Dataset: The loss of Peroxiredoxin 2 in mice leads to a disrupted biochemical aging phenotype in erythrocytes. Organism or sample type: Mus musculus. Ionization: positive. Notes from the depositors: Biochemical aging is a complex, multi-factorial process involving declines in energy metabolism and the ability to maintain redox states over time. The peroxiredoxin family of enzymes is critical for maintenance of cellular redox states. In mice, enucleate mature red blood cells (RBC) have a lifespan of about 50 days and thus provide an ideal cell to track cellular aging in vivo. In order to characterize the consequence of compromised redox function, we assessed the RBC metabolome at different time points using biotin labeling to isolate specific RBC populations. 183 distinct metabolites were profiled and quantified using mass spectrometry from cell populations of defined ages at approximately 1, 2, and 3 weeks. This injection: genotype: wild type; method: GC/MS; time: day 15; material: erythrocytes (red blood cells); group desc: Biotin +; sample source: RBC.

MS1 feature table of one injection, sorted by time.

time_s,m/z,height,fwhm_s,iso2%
1007,176.1,7.1e4,3,-
1007,72.1,1.4e5,3,-
1007,279.9,7.7e4,2,-
1007,339.7,6.6e4,2,-
1007,146.4,1.3e5,1,-
1007,253.1,6.0e4,2,-
1008,179.0,7.2e4,2,-
1008,327.1,1.6e5,8,-
1008,220.3,6.9e4,1,-
1009,249.0,8.9e4,6,-
1009,210.2,8.5e4,1,-
1009,295.2,6.8e4,2,-
1009,179.2,7.9e4,1,-
1009,145.9,7.6e4,1,-
1009,77.0,1.0e5,1,-
1009,163.1,6.5e4,4,-
1010,279.9,1.0e5,2,-
1010,204.2,9.0e4,3,-
1010,93.1,5.9e4,2,-
1011,340.3,1.2e5,4,-
1011,89.1,6.9e4,2,-
1011,401.2,9.2e4,1,-
1011,145.4,7.9e4,1,-
1011,267.1,1.8e5,5,-
1012,204.7,1.6e5,4,-
1012,280.4,1.4e5,2,-
1012,266.1,8.0e4,2,-
1012,96.7,7.5e4,5,-
1012,264.9,1.4e5,2,-
1012,132.1,7.3e4,2,-
1012,203.8,6.7e4,6,-
1012,114.8,6.1e4,2,-
1012,504.2,6.1e4,2,-
1013,219.2,6.4e4,4,-
1013,239.1,6.5e4,1,-
1013,265.1,1.3e5,5,-
1013,119.0,8.2e4,3,-
1013,249.0,7.5e4,4,-
1013,176.5,6.9e4,1,-
1014,162.8,7.6e4,2,-
